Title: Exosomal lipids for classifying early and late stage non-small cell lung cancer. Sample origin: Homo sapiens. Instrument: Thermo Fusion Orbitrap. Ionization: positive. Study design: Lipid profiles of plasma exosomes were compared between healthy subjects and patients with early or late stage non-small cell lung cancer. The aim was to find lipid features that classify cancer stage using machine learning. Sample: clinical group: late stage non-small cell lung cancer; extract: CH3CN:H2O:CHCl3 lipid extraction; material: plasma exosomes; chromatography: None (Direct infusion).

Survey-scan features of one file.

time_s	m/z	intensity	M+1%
48	279.093	6.5e5	-
48	182.190	4.3e5	-
48	361.327	3.6e5	-
48	850.785	2.2e5	-
48	902.817	1.9e5	-
48	391.284	1.7e5	-
48	419.316	1.4e5	-
48	371.316	1.0e5	-
48	441.298	8.0e4	-
48	482.530	6.3e4	-
48	388.342	6.1e4	-
48	242.284	5.5e4	-
48	661.320	5.5e4	-
53	647.459	1.2e6	42
53	599.390	2.2e5	-
53	235.206	1.7e5	-
53	369.110	1.7e5	-
53	695.574	1.5e5	-
53	758.222	1.4e5	-
53	550.217	6.2e4	-
53	814.623	5.6e4	-
53	816.703	4.9e4	-
53	669.441	4.4e4	-
53	467.301	4.3e4	-
58	685.415	3.5e5	-
58	673.581	6.9e4	-
58	212.149	6.3e4	-
58	760.219	4.8e4	-
58	732.609	4.5e4	-
58	196.126	4.3e4	-
64	193.143	6.2e5	-
64	745.468	5.3e4	-
64	511.328	4.4e4	-
64	362.330	4.2e4	-
69	874.786	5.7e5	-
69	463.146	1.6e5	-
69	789.619	9.3e4	-
69	270.978	6.4e4	-
69	639.612	4.9e4	-
69	564.429	4.8e4	-
75	761.588	5.0e5	-
75	850.786	2.6e5	-
75	681.420	1.6e5	44
75	173.450	1.1e5	-
75	542.927	5.5e4	-
75	474.940	5.0e4	-
75	786.656	4.7e4	-
75	610.577	4.5e4	-
75	446.123	4.5e4	-
75	796.621	4.5e4	-
80	808.585	2.5e5	-
80	902.817	2.1e5	68
80	796.739	7.0e4	-
80	367.336	6.3e4	-
80	825.773	5.9e4	-
80	768.708	4.9e4	-
80	801.684	4.5e4	-
80	476.199	4.5e4	-
80	871.758	4.2e4	-
85	371.101	3.9e5	-
91	766.575	7.1e4	-
91	343.295	4.9e4	-
91	278.211	4.8e4	-
96	1216.750	6.7e4	-
96	697.611	4.4e4	-
101	850.786	2.5e5	-
101	794.723	4.8e4	-
107	855.741	5.4e4	-
112	445.120	2.9e5	-
112	853.726	4.1e4	-
118	770.851	5.8e4	-
118	690.567	5.4e4	-
123	762.592	1.2e5	-
123	881.757	9.5e4	-
123	795.609	4.9e4	-
123	698.681	4.2e4	-
128	671.574	5.8e5	51
128	850.786	2.4e5	-
128	673.589	1.3e5	-
128	879.741	1.0e5	61
128	647.574	8.5e4	-
128	696.577	7.1e4	-
128	877.726	5.0e4	-
134	835.604	7.8e4	-
134	641.149	4.6e4	-
134	573.161	4.6e4	-
139	701.642	9.0e4	-
145	462.147	5.4e5	-
145	199.169	1.6e5	-
145	689.546	5.5e4	-
150	687.626	1.0e5	-
150	689.563	9.8e4	-
155	316.212	1.4e6	17
155	360.324	1.4e6	-
155	270.279	8.6e5	-
155	668.634	8.4e5	39
155	874.786	7.6e5	58
155	876.801	6.9e5	55
155	685.436	6.3e5	44
155	337.235	4.0e5	-
155	806.570	3.3e5	54
155	850.785	3.1e5	61
155	654.640	3.0e5	47
155	724.718	2.3e5	51
155	1194.818	2.1e5	68
155	640.624	1.8e5	-
155	898.786	1.7e5	70
155	430.244	1.6e5	-
155	787.669	1.5e5	40
155	355.070	1.4e5	-
155	680.634	1.4e5	-
155	846.755	1.4e5	73
155	834.601	1.3e5	-
155	752.749	1.3e5	-
155	268.263	1.3e5	-
155	424.282	1.2e5	-
155	822.755	1.2e5	-
155	217.084	1.2e5	-
155	415.211	1.2e5	-
155	664.603	1.2e5	-
155	659.595	1.2e5	-
155	684.203	1.1e5	-
155	804.551	1.1e5	-
155	673.611	1.0e5	-
155	904.833	8.6e4	-
155	258.170	8.6e4	-
155	836.616	8.6e4	-
155	1215.747	8.5e4	-
155	785.653	8.5e4	-
155	921.731	7.9e4	-
155	870.755	7.3e4	-
155	408.308	6.9e4	-
155	388.342	6.3e4	-
155	369.384	6.0e4	-
155	924.801	5.8e4	-
155	871.715	5.3e4	-
155	661.553	4.9e4	-
161	338.342	5.9e6	25
161	680.480	4.1e6	48
161	288.290	4.1e6	20
161	758.569	3.4e6	45
161	666.618	3.3e6	50
161	432.280	3.0e6	18
161	244.263	2.9e6	14
161	195.102	2.5e6	10
161	476.307	2.4e6	20
161	786.601	2.0e6	48
161	300.202	1.9e6	10
161	663.454	1.8e6	44
161	753.613	1.7e6	47
161	235.169	1.7e6	-
161	782.569	1.4e6	47
161	520.333	1.4e6	23
161	316.321	1.3e6	17
161	760.585	1.3e6	46
161	369.352	1.1e6	28
161	784.585	1.1e6	50
161	272.295	1.0e6	18
161	315.253	1.0e6	-
161	810.601	9.9e5	50
161	564.359	9.1e5	26
161	675.678	7.7e5	44
161	376.298	7.2e5	21
161	701.410	6.8e5	47
161	687.548	6.8e5	50
161	560.328	6.6e5	30
161	371.228	6.5e5	14
161	690.618	6.5e5	54
161	286.274	6.5e5	-
161	516.301	6.3e5	19
161	283.175	6.0e5	11
161	604.354	5.4e5	29
161	304.285	4.4e5	20
161	642.618	4.3e5	52
161	331.224	4.2e5	20
161	703.575	3.8e5	46
161	239.128	3.8e5	-
161	808.585	3.4e5	48
161	848.770	3.3e5	64
161	228.269	3.2e5	-
161	648.380	3.1e5	36
161	872.770	3.0e5	57
161	529.399	3.0e5	-
161	682.671	2.9e5	46
161	217.159	2.8e5	-
161	696.687	2.7e5	56
161	536.165	2.7e5	-
161	829.799	2.6e5	55
161	668.655	2.5e5	-
161	900.801	2.4e5	60
161	272.258	2.2e5	-
161	710.702	2.2e5	57
161	332.316	2.1e5	-
161	711.548	2.1e5	54
161	780.551	2.1e5	58
161	270.315	2.1e5	-
161	902.817	2.1e5	-
161	736.543	2.1e5	53
161	303.193	1.9e5	-
161	813.684	1.9e5	51
161	474.291	1.8e5	-
161	640.603	1.8e5	44
161	386.238	1.8e5	-
161	277.180	1.8e5	-
161	496.340	1.7e5	-
161	430.265	1.7e5	-
161	738.733	1.6e5	-
161	518.317	1.6e5	-
161	310.310	1.6e5	-
161	313.201	1.5e5	-
161	550.629	1.5e5	-
161	548.504	1.5e5	-
161	652.411	1.5e5	-
161	895.715	1.5e5	67
161	253.143	1.5e5	-
161	897.731	1.4e5	60
161	353.209	1.4e5	-
161	227.128	1.4e5	-
161	209.154	1.4e5	-
161	906.710	1.4e5	49
161	775.595	1.4e5	-
161	261.185	1.4e5	-
161	734.569	1.3e5	-
161	752.607	1.3e5	-
161	626.608	1.3e5	-
161	321.315	1.3e5	-
161	281.211	1.3e5	-
161	333.204	1.2e5	-
161	263.164	1.2e5	-
161	756.554	1.2e5	-
161	768.590	1.2e5	-
161	824.770	1.2e5	-
161	447.347	1.2e5	-
161	610.184	1.2e5	-
161	732.554	1.1e5	-
161	255.123	1.1e5	-
161	694.496	1.1e5	-
161	562.343	1.1e5	-
161	464.143	1.1e5	-
161	281.175	1.1e5	-
161	583.470	1.0e5	-
161	692.480	1.0e5	-
161	297.206	1.0e5	-
161	731.606	1.0e5	-
161	815.700	9.8e4	-
161	359.256	9.7e4	-
161	446.120	9.1e4	-
161	311.222	9.1e4	-
161	317.209	8.7e4	-
161	736.433	8.7e4	-
161	193.159	8.4e4	-
161	869.699	8.2e4	-
161	896.770	8.2e4	-
161	459.280	8.1e4	-
161	342.212	8.1e4	-
161	1000.788	7.9e4	-
161	214.253	7.8e4	-
161	689.584	7.8e4	-
161	531.408	7.6e4	-
161	569.433	7.4e4	-
161	189.164	7.3e4	-
161	411.222	7.2e4	-
161	533.341	7.2e4	-
161	261.131	7.1e4	-
161	289.177	7.1e4	-
161	772.585	6.9e4	-
161	341.232	6.8e4	-
161	569.454	6.0e4	-
161	923.746	5.9e4	-
166	202.078	4.3e6	17
166	368.425	3.7e6	26
166	388.254	3.6e6	17
166	193.122	3.5e6	8
166	344.228	3.2e6	14
166	219.174	2.5e6	13
166	221.154	2.5e6	13
166	203.086	1.4e6	15
166	327.201	1.3e6	13
166	209.117	7.9e5	-
166	529.462	7.5e5	34
166	249.185	6.6e5	-
166	472.275	6.2e5	17
166	179.107	6.0e5	-
166	277.216	4.6e5	13
166	255.159	4.6e5	-
166	340.394	4.4e5	-
166	608.385	4.1e5	28
166	299.185	4.0e5	-
166	225.112	3.9e5	-
166	283.190	3.9e5	-
166	349.178	3.8e5	-
166	428.249	3.8e5	-
166	271.154	3.2e5	-
166	372.347	3.0e5	-
166	223.133	3.0e5	-
166	251.164	2.6e5	-
166	336.326	2.5e5	-
166	267.159	2.4e5	-
166	237.148	2.3e5	-
166	241.143	2.3e5	-
166	415.254	2.2e5	-
166	269.138	2.2e5	-
166	265.180	2.1e5	-
166	599.444	2.1e5	-
166	269.175	2.0e5	-
166	207.174	2.0e5	-
166	692.406	1.9e5	-
166	578.514	1.9e5	-
166	191.107	1.9e5	-
166	610.577	1.8e5	-
166	384.223	1.8e5	-
166	291.136	1.7e5	-
166	295.190	1.6e5	-
166	257.138	1.6e5	-
166	253.180	1.6e5	-
166	233.154	1.6e5	-
166	325.201	1.6e5	-
166	217.105	1.5e5	-
166	473.399	1.4e5	-
166	297.170	1.4e5	-
166	652.500	1.4e5	-
166	608.473	1.3e5	-
166	267.195	1.3e5	-
166	585.428	1.3e5	-
166	279.195	1.3e5	-
166	309.242	1.2e5	-
166	564.499	1.2e5	-
166	284.331	1.2e5	-
166	207.102	1.2e5	-
166	367.196	1.2e5	-
166	302.269	1.2e5	-
166	703.600	1.2e5	-
166	197.117	1.2e5	-
166	225.148	1.2e5	-
166	295.227	1.1e5	-
166	247.169	1.1e5	-
166	200.237	1.1e5	-
166	291.195	1.1e5	-
166	309.206	1.0e5	-
166	212.149	1.0e5	-
166	696.526	9.3e4	-
166	211.096	9.1e4	-
166	256.263	9.0e4	-
166	489.314	8.9e4	-
166	606.546	8.2e4	-
166	717.616	7.7e4	-
166	820.739	7.7e4	-
166	237.185	7.1e4	-
166	274.165	6.8e4	-
166	257.179	6.1e4	-
171	173.450	2.0e5	-
183	202.078	5.5e5	0
195	202.078	5.4e5	0
218	647.459	9.7e5	48
218	685.415	3.0e5	50
218	226.951	2.9e5	-
218	372.347	1.2e5	-
223	195.123	9.9e5	-
223	368.425	8.7e5	27
223	371.101	3.9e5	-
223	400.379	1.8e5	30
223	340.394	1.3e5	-
223	638.608	1.1e5	-
223	388.128	8.4e4	-
223	610.577	5.6e4	-
223	675.544	4.2e4	-
228	376.298	3.6e5	-
228	902.817	1.8e5	-
228	666.639	1.0e5	45
228	904.832	6.8e4	-
228	554.463	5.9e4	-
228	898.734	5.1e4	-
228	533.341	5.1e4	-
234	761.588	4.3e5	-
234	681.420	3.0e5	45
234	212.149	8.8e4	-
234	353.209	8.6e4	-
234	188.128	6.9e4	-
234	225.112	5.9e4	-
239	199.169	1.8e5	-
239	196.126	7.8e4	-
239	259.282	6.5e4	-
239	744.590	4.9e4	-
239	398.374	4.7e4	-
244	173.450	9.4e4	-
244	815.699	7.1e4	-
244	673.611	6.0e4	-
244	760.219	4.2e4	-
250	548.504	5.2e5	-
250	724.718	1.2e5	40
250	789.619	8.8e4	-
250	869.699	4.7e4	-
255	810.601	8.3e5	-
255	850.786	2.4e5	-
255	404.329	1.6e5	-
255	261.185	1.4e5	-
255	343.295	1.0e5	-
261	902.817	1.9e5	-
261	496.340	1.8e5	-
261	569.433	1.3e5	48
